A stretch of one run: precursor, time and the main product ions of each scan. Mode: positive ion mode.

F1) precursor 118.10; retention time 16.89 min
MAJOR: [58.0652 59.0716 59.9305 61.9270 72.9394 76.9319]
MINOR: [89.9408]

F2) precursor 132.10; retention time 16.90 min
MAJOR: [62.9285 103.9577]
MINOR: [55.9356 61.9271]

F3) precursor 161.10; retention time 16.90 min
MAJOR: [91.0529 128.0581 133.0583 133.0692 143.0809 146.0793 146.0948 161.1020]

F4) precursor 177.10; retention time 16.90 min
MAJOR: [65.0406 91.0527 94.8983 135.9227 149.0224 159.0767]
MINOR: [57.9385 81.0687 131.0844]

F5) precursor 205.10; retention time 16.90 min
MAJOR: [55.0544 67.0509 123.0767 123.0923 149.0259 160.9871]

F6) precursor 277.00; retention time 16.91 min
MAJOR: [91.0237 95.0502 119.0503 231.1842]
MINOR: [71.0818]

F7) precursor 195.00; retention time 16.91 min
MAJOR: [65.0389 77.0377 93.0300 95.0478 121.0268 139.0348 149.0552 149.0671 163.0766 167.0701]
MINOR: [77.0509 89.0557 93.0410 123.0821 136.0435]

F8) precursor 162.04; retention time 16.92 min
MAJOR: [70.0639 73.0271 98.9623 103.0406 116.0662 131.0719 146.0956 147.1043]
MINOR: [88.0805 116.0827]

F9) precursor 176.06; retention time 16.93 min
MAJOR: [93.8985 133.9288 146.0997 160.1206]

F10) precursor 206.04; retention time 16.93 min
MAJOR: [73.0280 124.0904 150.0303]

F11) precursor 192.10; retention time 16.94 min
MAJOR: [59.9298]

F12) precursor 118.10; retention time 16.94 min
MAJOR: [58.0649 59.0727 59.9288 61.9280 72.9376 76.9341]
MINOR: [57.9362 71.9306 76.9430 98.9616]

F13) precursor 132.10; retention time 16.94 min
MAJOR: [62.9283 103.9512 103.9624]
MINOR: [61.9268 90.9041]

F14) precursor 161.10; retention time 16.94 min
MAJOR: [133.0646 146.0775 161.0979]

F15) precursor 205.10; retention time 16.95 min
MAJOR: [118.0744 123.0800 145.1075 149.0284]

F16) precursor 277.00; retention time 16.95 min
MAJOR: [135.9270 235.1731]

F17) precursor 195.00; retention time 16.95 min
MAJOR: [65.0378 77.0354 77.0413 95.0477 121.0261 149.0571 163.0696 167.0698 177.0907]
MINOR: [67.0556 89.0616 121.0359 137.0927 139.0482 177.1337]

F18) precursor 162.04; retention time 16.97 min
MAJOR: [73.0276 115.9607 116.0642 116.0723]
MINOR: [57.9335 88.0726 134.0858 162.0422]

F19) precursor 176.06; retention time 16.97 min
MAJOR: [92.9055 93.9031 120.0885]

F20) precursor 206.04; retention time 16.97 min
MAJOR: [73.0260 120.0785]

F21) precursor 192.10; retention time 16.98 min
MAJOR: [100.9558 133.9028 174.0980]

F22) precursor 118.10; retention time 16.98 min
MAJOR: [58.0650 59.0713 59.9310 61.9268]
MINOR: [72.9350 76.9324]

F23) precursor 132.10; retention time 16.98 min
MAJOR: [62.9287 72.9344 102.9562 103.9596]
MINOR: [61.9239]

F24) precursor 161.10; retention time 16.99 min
MAJOR: [57.9354 91.0495 105.0710 133.0656 146.0817 161.1023]

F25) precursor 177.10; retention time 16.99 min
MAJOR: [65.0370 93.0307 94.8990 121.0301 131.0863 135.9231 149.0219 159.0847]
MINOR: [57.9332 59.9279 91.0535]

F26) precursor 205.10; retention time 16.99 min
MAJOR: [65.0424 109.0995 118.0676 123.0771 123.0814 149.0224 149.1337]

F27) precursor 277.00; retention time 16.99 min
MAJOR: [91.0542 165.0660 217.8663 235.1626]

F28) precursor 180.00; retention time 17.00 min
MAJOR: [52.9474]

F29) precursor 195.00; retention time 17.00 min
MAJOR: [65.0376 77.0373 95.0488 121.0278 123.0779 149.0568 163.0757 167.0693]
MINOR: [93.0316 135.1143 149.0673 177.0946]

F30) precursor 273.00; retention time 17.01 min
MAJOR: [254.8725]

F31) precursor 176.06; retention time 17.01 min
MAJOR: [92.9057 93.8982 134.9218 161.1131]

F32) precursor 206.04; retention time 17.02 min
MAJOR: [73.0256]

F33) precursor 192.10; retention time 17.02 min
MAJOR: [100.9554 117.9590 119.9488 150.9641]

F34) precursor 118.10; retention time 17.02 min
MAJOR: [58.0640 59.0718 59.9292 61.9261 72.9362 76.9326]
MINOR: [59.9375 71.9290]

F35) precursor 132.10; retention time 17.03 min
MAJOR: [62.9286 103.9554]
MINOR: [61.9265]

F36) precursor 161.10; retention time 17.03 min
MAJOR: [91.0531 133.0679 133.1055 146.0841 161.0969]

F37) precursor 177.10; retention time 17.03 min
MAJOR: [59.9289 65.0386 94.8950 94.9036 126.9686 135.9224 149.0209 149.0290 149.0909 159.1108]
MINOR: [121.0287]

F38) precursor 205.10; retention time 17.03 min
MAJOR: [71.0483 123.0794 135.0817 145.0986 149.0235 188.0665]

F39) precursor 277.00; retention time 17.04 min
MAJOR: [67.0518 95.0809 147.0520]

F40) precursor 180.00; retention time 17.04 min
MAJOR: [108.0791]

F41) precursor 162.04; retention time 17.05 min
MAJOR: [70.0636 73.0268 116.0718 130.0641 146.0968]
MINOR: [57.9336]

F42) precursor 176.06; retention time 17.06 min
MAJOR: [131.0705 160.1090 161.1171]

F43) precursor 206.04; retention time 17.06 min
MAJOR: [73.0252 130.9809]

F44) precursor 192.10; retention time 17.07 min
MAJOR: [100.9544]

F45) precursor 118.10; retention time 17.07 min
MAJOR: [58.0637 59.0742 59.9288 72.9360 76.9328]
MINOR: [57.9336 61.9285]

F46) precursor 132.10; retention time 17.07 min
MAJOR: [61.9249 62.9285 90.9025 103.9539]

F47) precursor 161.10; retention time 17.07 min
MAJOR: [57.9326 133.0632 146.0815]

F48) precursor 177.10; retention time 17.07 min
MAJOR: [91.0546 94.8945 94.9033 135.9249 135.9331 149.0222]
MINOR: [98.9586 100.9605 121.1050]

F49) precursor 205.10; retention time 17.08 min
MAJOR: [53.0397 123.0766 149.0220]

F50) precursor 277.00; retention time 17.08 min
MAJOR: [57.0682 119.0871]

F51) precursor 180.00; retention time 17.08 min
MAJOR: [78.0384 108.0791]

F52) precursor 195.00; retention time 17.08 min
MAJOR: [77.0378 95.0495 121.0289 149.0625 163.0774 167.0687]
MINOR: [51.0188 65.0366 89.0594 93.0313]

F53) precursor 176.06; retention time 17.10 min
MAJOR: [161.1121]

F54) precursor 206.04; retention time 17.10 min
MAJOR: [73.0285]

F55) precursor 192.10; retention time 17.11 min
MAJOR: [100.9532 119.9457]

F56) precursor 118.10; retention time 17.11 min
MAJOR: [58.0638 59.0727 61.9274 71.9297 72.9382 76.9301]
MINOR: [55.9350 59.9333]

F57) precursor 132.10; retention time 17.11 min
MAJOR: [62.9278 90.9074 102.9529 103.9525]
MINOR: [61.9243]

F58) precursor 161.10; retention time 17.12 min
MAJOR: [91.0524 115.0493 118.0364 119.0792 146.0813]

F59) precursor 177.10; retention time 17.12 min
MAJOR: [72.9370 91.0551 94.9009 105.0647 107.0891 121.0280 135.9217 135.9327 149.0226 177.0988]
MINOR: [65.0375 131.0873]

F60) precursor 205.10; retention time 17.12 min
MAJOR: [91.0517 115.0550 117.9559 123.0784 145.1034 169.0948 169.1049]
MINOR: [81.0659]

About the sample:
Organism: Mus musculus
Mass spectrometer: ABI Sciex 5600 TripleTOF
Treatment: none (chow diet)
Material: serum
Genotype: wild type
This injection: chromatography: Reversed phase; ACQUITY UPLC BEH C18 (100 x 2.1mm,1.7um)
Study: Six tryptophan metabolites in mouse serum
